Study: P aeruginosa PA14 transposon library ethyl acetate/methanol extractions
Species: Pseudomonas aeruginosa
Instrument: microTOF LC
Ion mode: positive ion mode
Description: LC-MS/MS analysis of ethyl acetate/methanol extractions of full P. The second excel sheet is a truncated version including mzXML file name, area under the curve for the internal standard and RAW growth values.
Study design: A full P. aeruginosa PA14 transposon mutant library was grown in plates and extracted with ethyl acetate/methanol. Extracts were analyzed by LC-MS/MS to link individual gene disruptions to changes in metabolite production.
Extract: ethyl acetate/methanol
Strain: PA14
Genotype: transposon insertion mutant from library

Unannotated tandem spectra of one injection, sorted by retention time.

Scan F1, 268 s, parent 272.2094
130.067=17
158.061=25
159.070=999
160.073=127
168.082=81
172.077=424
173.082=99
174.086=18
175.062=32
184.077=381
185.083=247
186.090=104
198.092=33
270.187=514

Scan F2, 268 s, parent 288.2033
144.046=42
158.060=94
159.069=999
160.073=87
162.056=253
172.077=224
173.084=48
175.063=95
176.072=40
186.092=304
198.092=74
214.123=37
270.186=57
286.181=106

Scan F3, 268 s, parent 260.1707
146.062=106
147.069=110
159.066=40
174.057=28
175.063=999
176.070=87
186.056=97
188.072=163
189.073=22
198.098=24
200.071=26
201.078=28
202.085=28
258.147=163

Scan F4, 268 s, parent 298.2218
104.053=63
146.061=74
158.059=200
159.068=999
160.070=194
162.056=94
172.077=719
173.081=229
176.076=109
177.038=61
185.082=83
198.090=244
256.204=61
296.199=237

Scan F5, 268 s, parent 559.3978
175.062=24
199.149=23
270.186=454
271.187=57
272.202=999
273.203=235
274.189=34
286.184=60
288.197=801
289.203=217
290.218=39
335.161=26
396.313=31
404.155=23

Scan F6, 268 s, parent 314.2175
159.067=999
160.074=381
162.056=381
164.083=252
172.006=259
172.077=690
175.063=568
183.071=453
185.087=539
191.973=287
196.087=259
198.106=316
199.098=266
216.099=316

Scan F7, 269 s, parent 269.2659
130.065=35
158.060=35
159.069=980
160.076=48
168.081=131
170.063=39
172.076=522
173.082=74
184.077=999
185.083=579
186.091=221
187.092=18
198.092=83
199.094=26

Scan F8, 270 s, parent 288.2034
158.060=99
159.069=999
160.072=124
162.057=252
172.076=234
173.081=55
175.063=143
176.072=44
184.077=42
186.091=374
188.071=55
198.091=53
270.184=51
286.181=88

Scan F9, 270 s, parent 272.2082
130.067=46
158.062=25
159.069=891
160.072=122
168.081=51
172.077=379
173.082=95
175.063=78
184.076=447
185.082=294
186.089=114
198.091=58
199.098=26
270.186=999

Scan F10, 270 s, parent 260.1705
133.049=33
146.061=174
147.067=275
148.068=59
159.073=56
172.081=31
175.062=999
176.070=138
186.057=217
187.061=46
188.072=243
217.140=35
226.107=27
258.141=85

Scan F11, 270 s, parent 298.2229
159.068=982
160.066=128
161.092=66
172.076=999
173.080=270
183.071=84
184.081=97
188.063=58
189.070=53
198.092=180
200.106=55
210.090=97
259.099=53
296.200=228

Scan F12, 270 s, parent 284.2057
146.059=299
159.068=999
160.073=296
162.054=306
172.079=322
175.062=477
176.071=301
183.068=242
184.076=369
185.084=193
186.064=470
188.073=259
198.092=999
284.205=524

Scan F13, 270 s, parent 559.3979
162.053=59
270.187=478
271.189=177
272.202=999
273.206=307
286.179=140
287.188=78
288.194=610
289.199=133
290.206=71
340.126=45
351.697=57
375.849=69
449.343=45

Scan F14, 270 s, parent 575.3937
159.071=31
253.091=38
273.219=26
285.201=27
286.178=152
288.196=999
289.190=193
290.200=110
314.214=31
331.158=37
337.674=56
369.659=37
381.033=41

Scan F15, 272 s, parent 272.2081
130.067=35
159.069=999
160.072=124
168.084=85
169.085=28
172.077=453
173.082=121
175.065=45
184.077=666
185.083=380
186.091=198
198.095=29
200.108=37
270.186=950

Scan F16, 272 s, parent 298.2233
145.063=83
158.056=74
159.069=999
160.073=187
172.076=980
173.080=205
177.047=98
183.069=88
184.073=445
185.081=86
196.076=131
198.096=154
199.095=138
296.201=319

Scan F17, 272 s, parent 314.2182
146.057=256
158.062=212
159.068=999
172.074=751
173.081=142
175.066=228
176.076=134
184.079=311
185.083=101
186.094=129
188.069=180
199.097=228
210.087=112
296.202=191

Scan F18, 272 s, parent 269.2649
156.077=20
158.061=23
159.069=690
160.074=63
168.081=141
172.075=443
173.083=49
183.066=17
184.077=999
185.084=563
186.090=166
198.091=107
199.104=24
200.105=36

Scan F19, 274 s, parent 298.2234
145.053=78
159.070=999
160.073=169
172.077=534
173.085=202
184.074=159
185.080=84
186.092=112
197.086=54
198.094=107
199.099=61
210.091=61
224.106=58
296.204=180

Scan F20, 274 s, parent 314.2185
146.065=181
158.064=176
159.069=866
160.080=245
162.054=363
172.077=999
174.056=274
184.076=682
185.080=369
186.088=248
188.070=320
196.077=253
198.092=400
202.089=216

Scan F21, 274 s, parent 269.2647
158.059=40
159.068=676
160.073=93
168.084=121
169.085=36
170.067=29
172.076=346
173.082=44
183.067=29
184.077=999
185.083=495
186.090=195
198.092=56
199.097=62

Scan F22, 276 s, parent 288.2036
146.061=96
147.067=207
158.058=67
159.069=896
160.074=75
162.057=234
172.077=202
174.054=84
175.064=999
176.069=137
186.088=248
188.073=231
198.090=71
286.184=476

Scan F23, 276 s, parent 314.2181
158.062=161
159.069=999
160.071=157
162.058=397
172.077=503
173.079=131
175.065=172
176.069=185
184.076=413
186.090=214
198.093=196
199.103=139
210.087=157
230.114=164

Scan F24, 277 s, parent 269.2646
146.049=54
159.069=845
160.072=52
167.076=75
168.082=170
170.064=47
172.076=441
173.081=68
183.075=47
184.076=999
185.084=688
186.090=218
198.089=115
200.100=54

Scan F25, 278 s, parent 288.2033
146.060=134
147.069=120
158.062=46
159.069=468
162.057=143
172.075=121
174.059=37
175.065=999
176.069=121
186.066=172
187.059=35
188.071=193
189.074=46
286.185=346

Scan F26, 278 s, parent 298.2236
158.059=53
159.068=999
160.073=191
172.077=905
173.085=168
183.067=61
184.077=149
185.085=118
186.093=91
198.090=126
199.100=47
210.090=83
211.096=72
296.201=307

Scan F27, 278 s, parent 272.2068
146.059=70
158.062=65
159.069=949
160.072=222
168.079=130
172.077=638
173.082=75
175.062=101
184.076=508
185.083=319
186.087=183
188.076=65
198.101=83
270.187=999

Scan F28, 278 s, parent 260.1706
130.059=39
146.065=94
147.068=117
158.065=33
162.056=78
172.077=67
175.064=999
176.069=151
186.057=129
187.054=88
188.070=268
189.077=95
202.092=35
258.147=211

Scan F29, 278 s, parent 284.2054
146.061=369
147.068=316
159.070=401
172.075=150
174.053=172
175.063=805
184.076=555
185.087=272
186.058=999
187.062=148
188.069=261
198.093=367
199.101=115
202.077=128

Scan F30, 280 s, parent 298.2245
145.052=37
158.061=37
159.069=999
160.076=149
172.077=775
173.082=171
183.070=41
184.076=63
185.083=34
186.092=86
198.092=62
199.098=42
210.092=52
296.202=226

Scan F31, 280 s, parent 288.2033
146.063=112
147.070=161
158.060=53
159.070=321
162.056=73
172.076=106
174.056=68
175.064=999
176.069=192
186.064=129
188.071=304
189.077=55
198.090=49
286.193=320

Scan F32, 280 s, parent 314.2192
158.062=240
159.069=999
160.076=248
162.054=173
172.077=563
175.063=211
176.071=148
183.070=130
184.077=243
196.073=126
198.093=166
202.091=127
216.103=233
296.201=198

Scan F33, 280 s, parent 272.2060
147.070=61
159.070=768
160.072=181
161.079=67
168.085=48
172.077=323
173.082=131
175.066=221
184.076=522
185.084=346
186.087=218
188.074=78
199.087=69
270.186=999

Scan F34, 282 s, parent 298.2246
145.052=40
158.060=44
159.070=999
160.072=158
172.077=896
173.084=254
183.067=42
184.079=100
185.084=44
186.091=63
198.094=69
210.094=64
211.100=39
296.204=182

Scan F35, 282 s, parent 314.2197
158.060=233
159.069=999
160.072=124
162.055=188
172.076=633
173.082=122
175.066=171
184.075=141
186.089=121
196.077=129
198.094=186
212.108=136
216.105=137
296.206=126

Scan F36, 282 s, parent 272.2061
158.057=96
159.069=997
160.076=153
167.068=102
168.083=125
172.077=325
173.081=131
175.063=125
184.075=908
185.081=332
186.085=213
198.091=69
200.107=82
270.186=999

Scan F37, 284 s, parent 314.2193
158.061=216
159.070=999
160.072=210
162.057=265
172.076=528
173.080=118
175.065=209
176.072=175
184.075=324
186.092=171
188.071=220
198.093=153
216.108=115
296.204=154

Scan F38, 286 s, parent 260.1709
134.065=59
142.063=69
146.060=69
147.070=241
148.074=69
159.064=63
174.055=99
175.062=999
176.064=235
186.055=214
188.076=206
189.079=138
198.097=79
258.152=162

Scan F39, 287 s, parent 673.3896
191.029=118
282.173=197
315.101=999
320.197=147
333.113=315
357.192=122
381.262=567
382.267=273
389.214=147
409.181=143
477.204=118
503.249=394
504.257=147
527.319=520

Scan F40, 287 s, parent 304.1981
146.064=95
159.066=158
171.071=86
173.128=92
174.057=86
175.064=999
176.065=203
189.956=78
199.076=86
200.072=104
212.240=239
286.175=86
301.228=89
302.210=313

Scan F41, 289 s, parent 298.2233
158.059=106
159.069=999
160.074=111
172.076=751
173.079=278
176.067=47
183.067=77
184.077=208
185.082=156
186.092=155
199.100=59
200.103=55
210.090=96
296.200=169

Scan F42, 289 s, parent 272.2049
115.050=46
145.049=45
155.081=54
159.067=529
160.073=157
172.076=176
175.064=103
184.077=423
185.084=100
198.088=47
199.103=68
201.078=54
270.185=346
272.201=999

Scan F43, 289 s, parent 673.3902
168.033=117
169.051=111
211.131=323
263.037=140
310.204=114
315.105=790
357.180=244
381.259=999
382.265=301
383.275=143
416.199=117
503.245=276
504.241=133
527.320=384

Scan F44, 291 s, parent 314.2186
158.059=252
159.069=999
160.072=187
162.059=248
172.074=325
174.055=182
175.066=402
183.071=173
184.076=545
185.084=180
188.072=262
198.090=757
212.108=224
312.226=397

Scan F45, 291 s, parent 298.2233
158.062=57
159.069=999
160.073=127
168.082=62
172.078=428
173.078=77
184.075=253
185.083=80
186.090=102
196.074=89
198.091=65
210.091=132
212.103=51
296.200=365

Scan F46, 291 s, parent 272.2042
120.047=57
159.070=554
160.076=52
169.076=61
172.086=53
173.078=153
175.066=241
184.076=235
185.089=230
206.987=72
245.913=61
268.176=52
270.185=635
272.201=999

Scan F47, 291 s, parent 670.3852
71.050=202
85.034=300
135.123=191
171.143=207
203.020=393
211.134=248
245.029=264
315.106=999
333.099=217
349.156=197
381.260=979
501.027=223
503.246=714
527.321=290

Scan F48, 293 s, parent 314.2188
146.061=276
158.059=180
159.070=973
160.072=190
162.058=428
172.076=564
174.054=350
175.063=999
184.076=384
188.072=368
196.075=214
198.090=486
202.086=290
312.230=664

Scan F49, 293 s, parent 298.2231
158.056=120
159.067=999
160.070=122
168.083=120
172.077=799
173.081=135
184.076=642
185.083=423
186.089=151
198.093=100
199.100=92
210.094=139
211.091=140
296.202=303

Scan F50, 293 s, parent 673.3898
173.019=104
187.056=80
211.130=181
245.028=86
263.049=123
313.144=129
315.103=840
333.124=81
357.194=99
381.259=999
382.264=325
503.245=277
504.248=93
527.320=390

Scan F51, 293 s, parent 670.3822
85.033=212
153.133=126
171.136=141
287.130=199
315.108=838
357.190=126
381.259=999
391.168=128
409.177=265
503.248=229
519.197=123
527.315=176
537.216=201
555.225=117

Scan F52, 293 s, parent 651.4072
85.032=47
109.105=35
135.118=186
147.065=67
153.053=57
153.129=999
154.132=80
171.139=986
172.142=71
189.148=95
239.093=86
257.102=58
275.113=49
293.122=67

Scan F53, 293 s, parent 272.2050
147.052=65
159.069=195
160.074=60
170.056=63
172.077=170
175.067=121
184.073=114
185.082=253
186.063=146
188.072=65
201.060=65
225.121=87
270.184=627
272.201=999

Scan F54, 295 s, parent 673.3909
169.033=92
211.131=216
263.044=163
315.108=999
333.119=168
357.188=132
381.262=846
382.261=267
409.176=109
503.241=545
504.250=115
527.319=485
528.312=98
537.216=110

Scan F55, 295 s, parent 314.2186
130.066=126
158.058=123
159.070=999
160.073=264
172.079=375
173.083=110
174.057=208
175.063=457
184.075=385
188.072=230
189.076=142
198.088=262
298.226=113
312.233=940

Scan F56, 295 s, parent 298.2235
158.056=74
159.069=999
168.081=178
172.076=617
173.083=169
175.064=75
183.068=81
184.077=578
185.083=817
186.090=238
198.091=207
199.095=101
210.089=113
296.202=135

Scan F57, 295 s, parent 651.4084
95.088=36
111.048=60
135.117=207
147.068=52
153.060=42
153.128=999
154.133=122
171.139=830
172.143=69
189.149=150
239.091=67
257.105=67
275.115=46
293.122=40

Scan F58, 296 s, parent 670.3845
71.017=155
85.033=218
153.128=270
171.054=222
171.140=311
185.011=185
211.127=296
245.036=252
315.107=888
381.263=999
382.264=163
503.251=400
527.323=577
537.226=178

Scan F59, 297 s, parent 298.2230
145.050=82
159.069=999
160.073=99
168.083=124
172.076=672
184.076=582
185.084=580
186.088=228
196.075=60
198.095=158
200.105=94
212.110=59
228.135=54
296.204=89

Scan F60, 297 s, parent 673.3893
211.134=115
229.137=144
263.044=117
293.125=93
299.124=90
315.104=999
321.145=105
333.123=117
357.185=247
381.263=906
382.258=178
503.247=310
527.321=337
528.305=149

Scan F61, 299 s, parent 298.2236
130.067=51
159.070=999
160.076=173
168.082=234
172.076=715
173.083=62
175.062=66
183.069=50
184.078=958
185.086=682
186.091=397
198.093=183
199.099=49
296.201=97

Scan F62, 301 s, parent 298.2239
158.060=24
159.070=454
160.076=55
168.081=66
170.060=17
172.076=258
173.083=41
183.068=12
184.078=384
185.084=267
186.091=95
198.093=40
296.203=10
298.220=999

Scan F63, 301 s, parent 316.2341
146.061=71
159.068=547
160.075=38
162.058=93
172.075=133
174.052=85
175.064=468
176.071=60
186.091=111
188.073=157
189.078=47
202.084=49
214.122=55
314.215=999

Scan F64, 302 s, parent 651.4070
93.073=55
102.093=50
109.100=97
135.120=242
136.126=66
153.128=707
154.131=150
171.138=999
172.140=134
179.032=65
293.133=103
295.115=69
416.266=53
563.091=53

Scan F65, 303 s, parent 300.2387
158.061=24
159.070=606
160.076=113
168.082=48
172.077=420
173.082=75
184.076=421
185.082=217
186.091=59
198.094=80
199.098=38
212.115=24
214.120=26
298.218=999

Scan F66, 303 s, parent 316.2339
146.061=88
158.063=71
159.069=468
160.073=50
162.056=141
172.076=102
174.058=80
175.064=420
184.075=58
186.093=107
188.071=230
189.074=41
202.090=48
314.212=999

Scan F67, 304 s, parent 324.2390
146.026=72
159.068=159
172.076=515
183.066=163
184.078=197
190.033=185
198.095=222
199.099=230
200.107=62
202.083=66
210.093=73
238.110=67
270.918=85
324.235=999

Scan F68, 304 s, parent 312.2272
146.062=333
147.069=172
159.070=146
172.077=134
174.057=167
175.064=999
176.069=161
186.067=91
188.071=411
189.075=84
198.091=101
199.064=100
310.218=89
312.228=116

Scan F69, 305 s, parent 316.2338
146.061=127
147.067=80
159.068=369
162.056=104
172.078=134
174.059=71
175.063=632
186.091=215
188.071=166
189.072=77
198.087=74
201.073=62
216.100=69
314.212=999

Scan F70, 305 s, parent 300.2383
159.069=621
160.071=105
169.068=26
172.076=243
173.082=81
176.059=26
183.071=41
184.077=256
185.082=281
186.091=102
198.092=66
235.002=30
242.163=26
298.218=999

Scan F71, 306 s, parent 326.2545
146.041=148
159.069=389
160.074=163
172.076=999
173.086=247
184.077=356
185.085=212
186.091=134
190.035=181
198.090=575
199.101=200
202.089=111
224.109=158
324.233=586

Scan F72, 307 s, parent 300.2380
147.067=23
159.068=529
160.074=36
168.081=57
172.077=178
173.085=59
183.071=30
184.075=430
185.081=59
186.090=139
198.092=53
228.137=24
263.113=24
298.216=999

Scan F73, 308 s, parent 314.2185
146.062=226
159.070=418
162.054=298
172.076=289
174.052=194
175.064=999
176.071=175
184.073=128
188.074=569
201.078=120
245.108=196
263.119=116
298.218=116
312.204=279

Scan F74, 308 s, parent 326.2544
120.046=63
159.071=359
168.079=63
172.076=999
173.082=237
184.076=328
185.080=227
186.089=126
190.030=128
198.093=280
199.101=109
210.098=116
228.134=75
324.231=916

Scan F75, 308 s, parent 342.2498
151.122=270
159.071=999
172.077=430
173.084=204
183.054=219
188.081=204
211.088=219
213.158=335
216.099=219
221.103=219
233.041=241
254.147=613
324.244=284
340.225=503

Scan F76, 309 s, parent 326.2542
159.069=605
160.072=140
172.076=669
173.081=222
183.067=75
184.080=251
185.084=303
186.089=94
198.092=398
199.098=84
210.094=71
212.108=85
256.170=59
324.233=999

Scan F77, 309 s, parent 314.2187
146.059=226
147.067=121
159.067=228
172.078=283
174.051=277
175.063=999
176.072=124
188.070=516
189.075=119
200.069=149
203.097=89
245.109=142
263.117=179
312.220=117

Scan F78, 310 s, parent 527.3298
146.820=85
153.127=85
169.051=89
170.996=107
187.053=94
211.133=949
212.135=119
227.086=142
287.141=85
313.096=82
357.186=999
358.194=137
381.261=668
403.373=82

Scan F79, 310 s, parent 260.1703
130.066=140
146.065=72
147.067=441
148.074=68
159.071=65
174.052=76
175.063=999
176.073=81
186.057=151
187.059=52
188.069=212
189.077=199
234.933=65
258.156=57

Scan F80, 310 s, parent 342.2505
146.064=212
159.070=999
160.082=200
162.060=192
172.076=847
176.069=216
186.089=212
189.079=168
198.094=196
200.112=216
212.104=172
228.138=172
324.227=340
325.234=224

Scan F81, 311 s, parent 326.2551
159.069=516
160.071=132
172.077=858
173.080=316
183.067=66
184.076=343
185.087=89
186.093=99
198.091=483
199.097=94
200.103=54
212.105=59
214.124=89
324.233=999

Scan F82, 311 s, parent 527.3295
85.027=57
193.132=61
211.128=900
227.090=76
251.107=72
263.115=93
317.136=95
353.192=61
357.193=547
358.186=239
381.260=999
382.255=110
383.280=95
423.245=65

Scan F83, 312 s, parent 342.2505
81.066=162
154.067=142
159.066=553
162.056=171
172.078=999
175.062=269
184.076=142
186.092=225
188.070=446
197.081=142
204.983=147
213.074=186
214.087=167
258.156=152

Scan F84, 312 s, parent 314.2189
146.060=334
147.068=467
159.070=479
162.056=189
172.072=328
175.064=999
185.086=170
188.070=594
189.084=281
227.094=418
228.108=201
245.111=260
263.123=337
312.195=644

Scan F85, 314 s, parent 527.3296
129.061=76
169.048=70
187.056=81
203.027=149
211.132=683
212.138=105
247.074=78
263.120=72
269.116=56
305.126=96
357.188=714
358.191=206
381.263=999
382.264=206

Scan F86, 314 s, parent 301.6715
128.054=153
132.961=165
146.055=172
159.067=521
160.078=306
172.075=999
173.082=270
174.086=257
175.065=398
202.092=355
213.103=184
218.091=202
228.135=178
299.224=386

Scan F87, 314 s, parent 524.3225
85.027=90
153.132=177
169.049=156
171.138=105
172.149=126
211.129=644
245.081=177
299.114=95
305.124=124
357.189=408
381.260=999
409.151=102
415.234=92
433.255=114

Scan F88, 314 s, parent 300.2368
153.973=135
159.065=999
160.074=203
168.080=186
171.063=148
172.075=478
184.077=305
212.108=135
219.062=135
228.131=148
245.106=195
263.117=212
298.220=918
298.342=203

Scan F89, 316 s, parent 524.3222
85.027=156
153.130=287
171.140=339
185.012=91
211.133=938
245.033=91
245.106=207
263.111=138
305.126=101
357.191=652
381.261=999
382.266=111
415.230=164
433.238=152

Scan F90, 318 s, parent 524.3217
85.033=111
169.051=85
171.139=235
185.017=129
187.054=161
211.133=586
221.105=97
263.118=83
281.126=109
287.118=120
305.130=90
357.192=503
381.262=999
382.262=104

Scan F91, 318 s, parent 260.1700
146.059=125
147.071=87
159.076=47
172.074=85
175.064=332
176.066=104
186.055=52
188.073=64
189.078=38
201.079=34
202.084=25
252.950=28
258.157=104
260.167=999
